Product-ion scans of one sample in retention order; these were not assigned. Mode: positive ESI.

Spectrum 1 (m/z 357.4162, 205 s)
{133.095, 100}
{145.053, 13}
{163.057, 24}
{165.046, 12}
{177.070, 21}
{189.071, 25}
{207.020, 30}
{208.078, 19}
{230.084, 11}
{251.170, 17}
{265.127, 13}
{267.952, 16}
{269.069, 13}
{273.142, 12}
{280.116, 16}
{283.002, 13}
{294.053, 11}
{305.679, 15}
{311.929, 11}
{321.272, 11}
{334.199, 13}
{339.058, 44}
{339.252, 26}
{339.997, 16}
{340.933, 17}
{341.126, 24}
{342.746, 13}
{355.900, 17}

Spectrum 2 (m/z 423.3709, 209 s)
{137.053, 42}
{183.055, 42}
{241.147, 40}
{283.147, 43}
{289.928, 37}
{290.304, 56}
{293.036, 100}
{296.991, 37}
{336.369, 56}
{341.804, 60}
{350.983, 42}
{352.272, 53}
{359.141, 39}
{359.772, 52}
{362.082, 54}
{374.116, 38}
{375.918, 80}
{379.107, 61}
{385.991, 49}
{388.992, 41}
{392.107, 56}
{400.757, 43}
{403.960, 68}
{404.168, 54}
{405.220, 44}
{406.017, 38}
{407.048, 49}
{421.736, 80}

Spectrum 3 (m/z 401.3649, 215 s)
{133.085, 100}
{145.074, 41}
{147.059, 13}
{163.009, 16}
{171.053, 13}
{177.066, 49}
{189.055, 30}
{195.079, 54}
{206.924, 26}
{215.064, 46}
{220.002, 19}
{221.047, 22}
{239.175, 22}
{251.041, 64}
{269.081, 11}
{295.147, 50}
{313.059, 28}
{313.289, 30}
{314.123, 11}
{339.112, 28}
{357.212, 82}
{377.897, 14}
{382.108, 16}
{382.408, 13}
{383.019, 34}
{383.907, 11}
{384.184, 14}
{385.064, 12}

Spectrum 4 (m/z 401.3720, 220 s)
{133.083, 100}
{134.109, 6}
{145.063, 65}
{147.107, 7}
{163.022, 11}
{171.069, 11}
{177.051, 50}
{178.085, 8}
{189.026, 36}
{190.149, 7}
{195.032, 28}
{207.027, 24}
{215.055, 14}
{221.146, 7}
{223.041, 9}
{239.025, 32}
{251.074, 41}
{295.122, 44}
{313.136, 58}
{314.244, 7}
{339.100, 20}
{356.121, 6}
{357.133, 59}
{370.141, 11}
{382.050, 16}
{383.133, 45}
{384.024, 10}
{399.852, 9}

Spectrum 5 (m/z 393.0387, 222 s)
{148.969, 6}
{150.036, 4}
{171.994, 3}
{204.021, 3}
{216.051, 46}
{216.963, 3}
{217.991, 2}
{258.058, 2}
{268.136, 5}
{279.147, 4}
{300.046, 100}
{301.103, 12}
{331.949, 2}
{333.095, 17}
{343.083, 7}
{361.057, 19}
{362.228, 3}
{373.089, 6}
{374.122, 3}
{375.070, 42}
{376.049, 9}
{385.053, 2}

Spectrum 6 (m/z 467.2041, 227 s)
{213.075, 9}
{243.243, 9}
{276.986, 10}
{284.862, 14}
{295.959, 14}
{314.000, 11}
{333.991, 10}
{335.080, 20}
{336.835, 12}
{356.131, 11}
{363.147, 11}
{403.014, 11}
{404.038, 13}
{405.172, 21}
{407.335, 11}
{421.076, 18}
{422.091, 22}
{423.148, 100}
{429.189, 16}
{430.853, 11}
{439.802, 15}
{445.678, 10}
{447.133, 43}
{448.214, 73}
{448.963, 32}
{449.144, 20}
{450.200, 25}
{451.421, 18}

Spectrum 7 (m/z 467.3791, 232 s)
{215.084, 19}
{256.022, 16}
{259.867, 18}
{302.971, 24}
{334.128, 36}
{335.049, 34}
{340.053, 24}
{350.084, 15}
{361.140, 18}
{379.110, 28}
{381.041, 16}
{396.435, 33}
{405.214, 37}
{407.116, 18}
{420.022, 21}
{421.928, 16}
{422.772, 16}
{423.134, 100}
{424.084, 15}
{431.959, 15}
{436.104, 37}
{438.202, 28}
{438.892, 17}
{440.972, 51}
{447.941, 28}
{448.190, 31}
{449.016, 19}
{449.271, 39}

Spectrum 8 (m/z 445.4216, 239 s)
{133.095, 100}
{145.075, 65}
{163.032, 12}
{170.989, 12}
{177.071, 60}
{189.038, 46}
{195.068, 38}
{207.071, 24}
{215.087, 56}
{221.060, 16}
{239.137, 61}
{251.106, 37}
{283.132, 12}
{295.144, 69}
{339.167, 36}
{340.021, 10}
{347.848, 14}
{357.152, 58}
{359.010, 9}
{383.228, 13}
{401.170, 40}
{402.142, 11}
{408.164, 10}
{411.201, 11}
{426.176, 10}
{427.102, 18}
{428.924, 14}
{429.163, 39}

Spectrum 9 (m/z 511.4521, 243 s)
{199.100, 7}
{210.897, 6}
{213.022, 5}
{215.209, 5}
{229.178, 3}
{257.069, 4}
{273.084, 5}
{301.161, 5}
{317.116, 8}
{345.053, 3}
{360.932, 5}
{366.865, 4}
{377.834, 4}
{405.168, 15}
{423.233, 10}
{425.167, 4}
{428.747, 4}
{449.148, 14}
{449.349, 3}
{450.328, 9}
{464.241, 6}
{466.146, 3}
{467.254, 100}
{468.202, 9}
{492.037, 9}
{492.291, 24}
{493.242, 29}
{494.233, 5}

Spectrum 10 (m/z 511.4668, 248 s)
{165.084, 7}
{184.959, 9}
{244.147, 10}
{257.054, 10}
{274.084, 7}
{289.084, 6}
{290.147, 11}
{317.064, 10}
{333.053, 8}
{357.022, 6}
{361.116, 10}
{378.990, 6}
{390.179, 18}
{423.172, 15}
{423.370, 16}
{432.022, 11}
{449.091, 12}
{450.061, 24}
{453.022, 10}
{467.220, 100}
{468.193, 38}
{469.272, 5}
{474.008, 24}
{481.522, 24}
{492.923, 8}
{493.214, 8}
{494.207, 17}
{495.073, 21}

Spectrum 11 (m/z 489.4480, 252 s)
{139.928, 18}
{145.056, 50}
{177.108, 98}
{189.023, 71}
{196.191, 11}
{207.027, 13}
{208.058, 16}
{215.034, 36}
{221.090, 17}
{233.039, 17}
{239.125, 63}
{251.161, 31}
{259.108, 31}
{265.012, 19}
{283.098, 17}
{295.081, 34}
{313.147, 23}
{327.015, 13}
{339.171, 51}
{383.176, 33}
{398.839, 13}
{401.193, 77}
{429.140, 44}
{445.185, 100}
{445.995, 12}
{471.099, 36}
{472.083, 19}
{473.138, 13}

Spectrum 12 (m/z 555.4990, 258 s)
{182.897, 6}
{193.178, 8}
{199.209, 12}
{257.053, 5}
{259.084, 6}
{259.958, 6}
{331.209, 8}
{338.115, 5}
{373.055, 12}
{375.085, 5}
{378.991, 7}
{379.184, 17}
{380.084, 5}
{401.990, 7}
{405.190, 30}
{449.111, 41}
{466.304, 13}
{467.352, 10}
{491.240, 6}
{491.834, 6}
{493.248, 23}
{495.241, 17}
{507.804, 11}
{511.219, 100}
{512.240, 37}
{535.991, 15}
{537.084, 9}
{539.116, 10}

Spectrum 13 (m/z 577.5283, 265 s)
{177.047, 67}
{188.992, 47}
{195.138, 17}
{215.178, 33}
{216.077, 18}
{221.035, 19}
{223.106, 13}
{232.966, 28}
{238.977, 17}
{251.110, 24}
{258.959, 27}
{282.901, 16}
{283.128, 27}
{283.931, 18}
{295.072, 14}
{339.140, 14}
{340.022, 21}
{341.116, 13}
{383.179, 28}
{427.230, 34}
{471.241, 40}
{489.205, 73}
{515.229, 19}
{531.912, 16}
{533.175, 100}
{533.928, 26}
{534.375, 13}
{559.178, 13}

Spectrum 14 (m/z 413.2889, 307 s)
{241.078, 5}
{257.122, 6}
{275.017, 16}
{281.166, 5}
{294.988, 10}
{299.091, 10}
{303.080, 6}
{317.163, 49}
{318.102, 8}
{321.052, 10}
{331.066, 6}
{335.098, 13}
{336.173, 5}
{337.041, 5}
{349.127, 8}
{352.079, 6}
{353.125, 17}
{355.057, 8}
{358.991, 5}
{367.141, 15}
{368.155, 5}
{370.850, 7}
{377.112, 32}
{378.080, 10}
{385.092, 5}
{394.109, 15}
{395.128, 100}
{396.114, 31}

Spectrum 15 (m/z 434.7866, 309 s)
{195.111, 38}
{196.132, 14}
{223.126, 81}
{224.144, 18}
{251.134, 47}
{277.193, 8}
{299.058, 18}
{309.147, 27}
{335.185, 8}
{337.161, 11}
{343.410, 8}
{345.119, 8}
{355.115, 9}
{379.177, 8}
{381.168, 19}
{387.168, 8}
{389.049, 8}
{392.257, 8}
{397.147, 36}
{398.104, 16}
{398.405, 13}
{399.099, 27}
{415.151, 100}
{416.093, 50}
{416.393, 10}
{417.193, 48}
{418.074, 23}
{424.969, 12}

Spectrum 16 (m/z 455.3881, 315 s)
{209.000, 4}
{256.121, 6}
{266.951, 4}
{268.050, 4}
{299.069, 6}
{303.078, 4}
{309.131, 5}
{311.164, 4}
{313.159, 5}
{339.163, 7}
{351.189, 4}
{353.040, 7}
{355.098, 6}
{357.084, 5}
{371.119, 5}
{393.082, 6}
{395.179, 9}
{397.092, 5}
{406.113, 4}
{409.115, 8}
{419.021, 4}
{422.037, 5}
{427.125, 4}
{435.121, 4}
{436.154, 16}
{437.132, 100}
{438.111, 28}
{439.146, 19}

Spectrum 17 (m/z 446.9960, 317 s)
{181.204, 3}
{209.116, 39}
{210.125, 8}
{237.126, 100}
{238.132, 15}
{239.070, 3}
{265.089, 21}
{265.859, 3}
{273.121, 2}
{283.030, 2}
{331.115, 5}
{365.188, 3}
{367.124, 2}
{369.049, 3}
{373.139, 4}
{385.082, 3}
{386.317, 3}
{387.036, 4}
{405.082, 4}
{411.141, 13}
{427.099, 19}
{428.124, 11}
{428.242, 3}
{429.134, 25}
{430.175, 7}
{431.191, 6}
{436.704, 5}
{439.215, 3}

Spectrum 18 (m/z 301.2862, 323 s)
{183.084, 8}
{187.043, 6}
{195.111, 7}
{197.092, 8}
{199.106, 13}
{200.053, 7}
{211.205, 8}
{213.085, 7}
{215.108, 10}
{217.009, 12}
{225.177, 9}
{229.203, 6}
{239.179, 11}
{241.046, 33}
{242.141, 11}
{243.133, 24}
{254.184, 6}
{255.090, 41}
{256.038, 7}
{257.076, 56}
{258.004, 8}
{259.091, 100}
{260.076, 9}
{273.063, 10}
{281.075, 31}
{282.141, 27}
{283.097, 80}
{284.090, 15}

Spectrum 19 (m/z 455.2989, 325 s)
{273.151, 7}
{309.123, 7}
{313.082, 9}
{325.095, 13}
{329.075, 16}
{330.091, 7}
{341.080, 9}
{355.098, 59}
{356.124, 7}
{368.149, 7}
{370.987, 9}
{393.088, 14}
{394.127, 7}
{395.150, 21}
{396.087, 13}
{397.227, 10}
{399.089, 7}
{409.137, 7}
{411.240, 11}
{413.146, 7}
{419.200, 16}
{420.177, 11}
{435.096, 9}
{436.156, 28}
{437.168, 100}
{438.165, 45}
{439.097, 43}
{445.144, 8}

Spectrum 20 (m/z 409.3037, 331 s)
{253.107, 4}
{281.073, 20}
{293.055, 11}
{295.106, 4}
{307.099, 4}
{308.103, 16}
{309.067, 100}
{310.076, 16}
{311.078, 4}
{319.057, 4}
{323.100, 24}
{330.051, 5}
{333.988, 4}
{335.090, 7}
{336.076, 8}
{337.079, 51}
{338.122, 9}
{349.132, 10}
{351.123, 39}
{352.062, 11}
{365.097, 6}
{389.054, 5}
{391.102, 39}
{392.118, 4}
{393.210, 6}
{394.106, 9}
{395.108, 4}
{399.681, 4}

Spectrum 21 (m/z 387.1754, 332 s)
{267.076, 7}
{269.126, 14}
{270.072, 2}
{285.135, 14}
{287.091, 19}
{288.117, 5}
{291.057, 4}
{299.135, 4}
{301.147, 3}
{309.102, 28}
{310.131, 7}
{311.076, 4}
{323.075, 3}
{327.122, 26}
{328.176, 4}
{328.735, 4}
{329.083, 13}
{330.077, 3}
{333.098, 3}
{341.104, 3}
{345.115, 20}
{346.116, 5}
{351.124, 25}
{352.120, 4}
{367.050, 2}
{369.133, 100}
{370.092, 18}
{377.167, 2}

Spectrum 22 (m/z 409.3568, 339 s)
{160.062, 16}
{165.096, 13}
{189.114, 60}
{212.247, 18}
{226.143, 31}
{242.116, 54}
{256.143, 15}
{258.082, 14}
{259.049, 25}
{260.101, 73}
{271.084, 76}
{305.136, 13}
{309.083, 74}
{311.133, 18}
{312.074, 36}
{313.015, 22}
{321.102, 14}
{337.049, 29}
{349.102, 49}
{351.101, 28}
{363.048, 15}
{365.205, 16}
{373.227, 18}
{390.142, 30}
{391.093, 100}
{392.110, 20}
{393.017, 27}
{395.221, 18}

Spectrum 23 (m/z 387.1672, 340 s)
{267.092, 4}
{269.134, 5}
{285.118, 8}
{287.093, 16}
{301.122, 6}
{309.125, 14}
{311.109, 4}
{323.149, 2}
{327.128, 22}
{329.091, 15}
{341.188, 3}
{345.070, 9}
{349.109, 2}
{351.171, 15}
{367.148, 13}
{368.185, 5}
{369.125, 100}
{370.146, 6}

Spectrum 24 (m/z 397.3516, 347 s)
{271.128, 15}
{273.076, 14}
{276.010, 7}
{277.128, 10}
{283.092, 15}
{287.162, 14}
{291.289, 7}
{297.080, 7}
{301.079, 17}
{302.099, 9}
{315.141, 18}
{319.125, 47}
{333.151, 10}
{336.146, 9}
{337.154, 21}
{338.191, 7}
{339.143, 7}
{349.103, 7}
{350.180, 7}
{351.101, 9}
{355.109, 9}
{361.176, 25}
{362.143, 7}
{369.178, 8}
{378.191, 16}
{379.139, 100}
{380.113, 16}
{381.252, 8}

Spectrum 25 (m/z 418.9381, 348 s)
{147.122, 6}
{211.035, 6}
{259.101, 8}
{261.106, 7}
{285.187, 5}
{292.075, 8}
{293.128, 12}
{301.044, 7}
{319.194, 9}
{321.128, 22}
{335.147, 11}
{339.131, 13}
{340.189, 6}
{355.222, 5}
{357.239, 8}
{363.176, 10}
{371.284, 7}
{372.186, 6}
{373.062, 9}
{375.220, 7}
{381.230, 26}
{382.185, 7}
{383.135, 17}
{387.169, 6}
{399.148, 100}
{400.177, 36}
{401.163, 70}
{402.133, 11}

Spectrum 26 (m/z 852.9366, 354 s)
{380.320, 2}
{398.312, 24}
{399.338, 7}
{560.347, 4}
{706.446, 100}
{707.381, 46}
{708.413, 10}

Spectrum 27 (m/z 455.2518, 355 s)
{211.995, 11}
{281.116, 20}
{282.132, 23}
{297.870, 9}
{299.102, 15}
{313.116, 32}
{329.073, 20}
{330.087, 8}
{339.114, 18}
{355.123, 55}
{356.043, 16}
{357.115, 16}
{367.060, 18}
{369.094, 10}
{373.162, 18}
{379.154, 9}
{393.224, 17}
{394.130, 12}
{395.105, 27}
{409.134, 15}
{410.087, 15}
{411.151, 12}
{419.121, 11}
{435.138, 34}
{436.128, 36}
{437.171, 100}
{438.111, 33}
{439.159, 35}

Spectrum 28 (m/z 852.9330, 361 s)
{398.353, 17}
{399.339, 7}
{405.140, 7}
{419.199, 4}
{423.184, 100}
{424.152, 14}
{425.188, 2}
{437.117, 4}
{439.143, 4}
{449.151, 4}
{450.092, 4}
{451.112, 36}
{452.129, 6}
{453.153, 19}
{455.179, 4}
{706.422, 73}
{707.426, 36}
{708.406, 6}
{834.172, 2}

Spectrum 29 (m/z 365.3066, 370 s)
{143.058, 10}
{228.201, 5}
{235.024, 6}
{249.109, 17}
{255.063, 9}
{259.205, 5}
{261.103, 4}
{273.122, 8}
{277.128, 4}
{281.225, 4}
{291.128, 4}
{299.158, 12}
{303.239, 8}
{305.138, 17}
{307.105, 6}
{311.174, 9}
{320.097, 5}
{321.155, 4}
{323.127, 7}
{327.251, 8}
{328.206, 4}
{329.082, 27}
{330.206, 4}
{345.211, 12}
{346.202, 12}
{347.122, 100}
{348.145, 10}
{349.224, 7}

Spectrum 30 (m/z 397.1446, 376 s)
{243.107, 12}
{259.138, 7}
{273.116, 12}
{283.122, 14}
{291.159, 11}
{299.200, 6}
{301.158, 62}
{302.146, 13}
{313.125, 10}
{315.160, 31}
{316.165, 11}
{319.158, 26}
{320.091, 10}
{331.122, 53}
{332.148, 14}
{333.167, 24}
{334.202, 7}
{335.149, 9}
{337.138, 7}
{343.132, 47}
{344.115, 11}
{349.129, 10}
{351.197, 11}
{361.147, 27}
{377.159, 29}
{378.225, 9}
{379.124, 100}
{380.126, 20}

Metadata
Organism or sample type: Fungi
Acquired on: amaZon X
Preparation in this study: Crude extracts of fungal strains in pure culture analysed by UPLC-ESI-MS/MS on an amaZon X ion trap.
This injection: material: crude extract of pure fungal culture; setting: root endosphere isolate; method: UPLC-ESI-MS/MS, amaZon X
Project: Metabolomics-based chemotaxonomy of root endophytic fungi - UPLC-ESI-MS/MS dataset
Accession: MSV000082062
